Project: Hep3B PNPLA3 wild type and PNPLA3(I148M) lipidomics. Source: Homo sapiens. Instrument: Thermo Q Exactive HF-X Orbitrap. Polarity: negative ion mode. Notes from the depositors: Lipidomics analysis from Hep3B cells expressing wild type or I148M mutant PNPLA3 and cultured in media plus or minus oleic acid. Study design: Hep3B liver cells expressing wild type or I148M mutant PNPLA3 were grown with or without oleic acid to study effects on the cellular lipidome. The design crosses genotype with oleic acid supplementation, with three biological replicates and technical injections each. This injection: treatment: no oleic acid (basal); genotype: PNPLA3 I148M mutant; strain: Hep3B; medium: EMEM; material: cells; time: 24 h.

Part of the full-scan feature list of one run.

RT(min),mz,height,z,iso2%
10.43,214.3991,1.6e5,-,-
10.43,859.5834,1.4e5,1,-
10.43,280.9830,6.7e4,-,-
10.43,495.4779,6.4e4,-,-
10.44,760.5572,2.5e5,-,-
10.44,299.9189,1.5e5,-,-
10.44,1019.5087,1.1e5,-,-
10.44,714.5524,7.5e4,-,-
10.46,1094.6841,1.5e5,1,-
10.46,329.0324,8.4e4,-,-
10.46,846.5301,8.0e4,-,-
10.46,212.9103,5.6e4,-,-
10.46,683.6106,5.5e4,-,-
10.46,935.5630,4.9e4,-,-
10.46,271.2278,4.5e4,-,-
10.48,841.5221,3.1e5,-,-
10.48,794.5556,3.0e5,1,-
10.48,833.5194,1.8e5,-,-
10.48,271.0158,9.2e4,-,-
10.48,926.5918,8.0e4,-,-
10.48,440.4190,5.6e4,-,-
10.48,694.4317,5.5e4,-,-
10.48,227.0920,5.1e4,-,-
10.49,226.9780,2.1e5,-,-
10.49,909.5067,7.2e4,-,-
10.51,803.5537,1.4e5,-,-
10.51,902.5912,1.1e5,-,-
10.51,407.1685,1.0e5,-,-
10.51,796.5923,8.5e4,-,-
10.51,241.9959,8.4e4,-,-
10.51,344.9787,7.4e4,-,-
10.51,841.5661,5.6e4,-,-
10.52,856.5320,1.3e5,-,-
10.52,720.4965,8.8e4,-,-
10.52,294.1793,7.1e4,-,-
10.52,239.0922,5.4e4,-,-
10.54,806.4953,1.1e5,-,-
10.54,878.5794,7.6e4,-,-
10.55,939.5216,1.9e5,1,-
10.55,842.5223,1.8e5,-,-
10.57,1574.0964,1.7e5,-,-
10.57,1476.0984,1.5e5,-,-
10.58,747.9583,2.9e5,-,-
10.58,214.1345,1.7e5,-,-
10.58,945.5099,1.5e5,-,-
10.58,1576.1003,1.3e5,-,-
10.58,833.6034,9.7e4,-,-
10.58,1466.0902,8.2e4,-,-
10.58,285.2068,6.3e4,-,-
10.59,831.5279,1.4e5,-,-
10.59,481.4619,1.1e5,-,-
10.59,1491.1066,9.8e4,-,-
10.61,1518.1199,3.2e5,1,42
10.61,748.6319,3.1e5,-,-
10.61,1477.0974,1.8e5,1,-
10.61,1511.0874,1.2e5,-,-
10.61,1586.1060,1.1e5,1,-
10.61,1503.1119,1.1e5,-,-
10.61,862.5479,1.1e5,-,-
10.61,1529.1238,8.4e4,-,-
10.62,747.9228,2.8e5,1,-
10.62,753.5945,1.4e5,-,-
10.62,688.4953,1.2e5,-,-
10.62,764.5564,1.0e5,-,-
10.64,737.5369,2.5e5,1,-
10.64,302.8305,1.3e5,-,-
10.64,741.6098,1.2e5,-,-
10.65,742.6351,2.0e5,-,-
10.67,1553.1252,3.1e5,1,48
10.67,534.4887,3.0e5,-,-
10.67,214.4011,2.6e5,-,-
10.67,800.6126,1.4e5,-,-
10.67,236.1050,9.2e4,-,-
10.67,221.1543,6.3e4,-,-
10.68,597.4845,1.2e5,-,-
10.68,570.4653,1.1e5,-,-
10.71,820.5700,9.6e4,-,-
10.71,952.6070,8.3e4,-,-
10.73,481.3321,2.3e5,1,-
10.73,986.5356,1.3e5,-,-
10.73,344.9786,5.7e4,-,-
10.74,1656.1209,1.3e5,1,-
10.74,474.2858,1.1e5,-,-
10.74,212.8812,6.8e4,-,-
10.74,212.6453,5.6e4,-,-
10.76,815.6494,3.2e5,-,-
10.76,771.5185,1.9e5,-,-
10.76,686.4774,1.6e5,1,-
10.76,823.5503,1.5e5,-,-
10.76,297.1623,1.1e5,-,-
10.76,840.5306,7.4e4,-,-
10.76,212.6402,6.6e4,-,-
10.77,701.5844,2.7e5,1,-
10.77,504.3546,1.4e5,-,-
10.77,1070.6835,1.3e5,-,-
10.77,411.3843,1.3e5,-,-
10.77,977.7656,1.1e5,-,-
10.77,727.6454,1.1e5,-,-
10.77,242.9432,9.6e4,-,-
10.77,736.5845,9.4e4,-,-
10.77,832.6500,8.1e4,-,-
10.79,562.2290,2.6e5,-,-
10.79,473.3440,2.4e5,-,-
10.79,455.4106,2.2e5,-,-
10.79,722.6166,2.2e5,-,-
10.79,720.5900,2.0e5,1,-
10.79,806.5344,2.0e5,1,-
10.79,1556.0887,1.8e5,1,-
10.79,1453.0947,1.6e5,1,42
10.79,511.3259,1.6e5,-,-
10.79,453.4313,1.5e5,-,-
10.79,397.3684,1.4e5,-,-
10.79,467.4467,1.4e5,-,-
10.79,433.3298,1.3e5,-,-
10.79,553.3372,1.3e5,-,-
10.79,249.9779,1.2e5,-,-
10.79,339.1997,1.0e5,-,-
10.79,720.4973,9.6e4,-,-
10.79,724.4930,8.7e4,-,-
10.79,232.9862,8.5e4,-,-
10.79,730.5814,7.9e4,-,-
10.79,226.9654,6.9e4,-,-
10.79,982.5646,6.7e4,-,-
10.79,503.3722,6.7e4,-,-
10.79,256.9549,6.0e4,-,-
10.80,732.4970,3.0e5,-,-
10.80,475.3598,2.4e5,-,-
10.80,531.3499,2.3e5,-,-
10.80,736.4922,2.1e5,1,-
10.80,743.5951,1.4e5,-,-
10.80,914.5760,1.2e5,-,-
10.80,315.2538,1.1e5,-,-
10.80,242.1759,1.1e5,-,-
10.80,297.1528,1.1e5,-,-
10.80,795.5181,1.1e5,-,-
10.80,579.3136,1.0e5,-,-
10.80,495.4787,8.5e4,-,-
10.80,267.0097,7.8e4,-,-
10.80,850.6136,6.8e4,-,-
10.80,511.4729,6.8e4,-,-
10.80,227.0921,4.7e4,-,-
10.82,473.2823,3.1e5,-,-
10.82,557.2287,2.8e5,1,56
10.82,325.1841,2.2e5,-,-
10.82,781.6316,2.1e5,-,-
10.82,479.3512,2.1e5,-,-
10.82,425.3999,1.6e5,-,-
10.82,483.4417,1.5e5,-,-
10.82,439.4155,1.5e5,-,-
10.82,1582.1011,1.4e5,-,-
10.82,886.5053,1.3e5,-,-
10.82,485.2730,1.3e5,-,-
10.82,709.4815,1.2e5,-,-
10.82,329.2332,1.1e5,-,-
10.82,210.8835,1.1e5,-,-
10.82,501.2678,1.0e5,-,-
10.82,265.1479,8.7e4,-,-
10.82,761.6038,7.1e4,-,-
10.82,311.2228,5.6e4,-,-
10.83,1456.0587,2.9e5,1,28
10.83,659.4659,2.0e5,1,-
10.83,264.9343,1.7e5,-,-
10.83,734.5359,1.7e5,-,-
10.83,1447.1219,1.6e5,1,-
10.83,768.6815,1.6e5,-,-
10.83,699.6165,1.4e5,1,-
10.83,756.5583,9.4e4,-,-
10.83,220.9702,8.6e4,-,-
10.85,735.5816,2.2e5,-,-
10.85,830.5987,2.1e5,-,-
10.85,864.5586,1.9e5,-,-
10.85,822.5300,1.8e5,-,-
10.85,1568.0671,1.7e5,1,-
10.85,1465.0738,1.7e5,1,-
10.85,756.4091,1.5e5,-,-
10.85,748.6116,1.5e5,-,-
10.85,723.6218,1.4e5,-,-
10.85,750.9118,8.4e4,-,-
10.85,903.5958,8.3e4,-,-
10.85,1595.0933,7.7e4,-,-
10.85,269.1310,7.5e4,-,-
10.85,757.3975,7.2e4,-,-
10.86,648.4826,3.2e5,-,-
10.86,898.4828,3.1e5,1,-
10.86,832.5041,1.8e5,-,-
10.86,831.6472,1.2e5,-,-
10.86,944.5631,1.1e5,-,-
10.86,880.4879,1.1e5,-,-
10.88,750.6088,1.7e5,-,-
10.88,811.5815,1.3e5,-,-
10.88,808.5509,9.9e4,-,-
10.88,1500.1476,9.4e4,-,-
10.89,892.4661,2.3e5,1,-
10.91,1526.0220,2.8e5,1,51
10.92,1552.0381,1.4e5,1,-
10.92,1480.1129,1.3e5,-,-
10.93,713.5603,2.2e5,-,-
10.93,912.5196,1.9e5,-,-
10.95,214.3996,2.7e5,-,-
10.95,766.5185,2.2e5,-,-
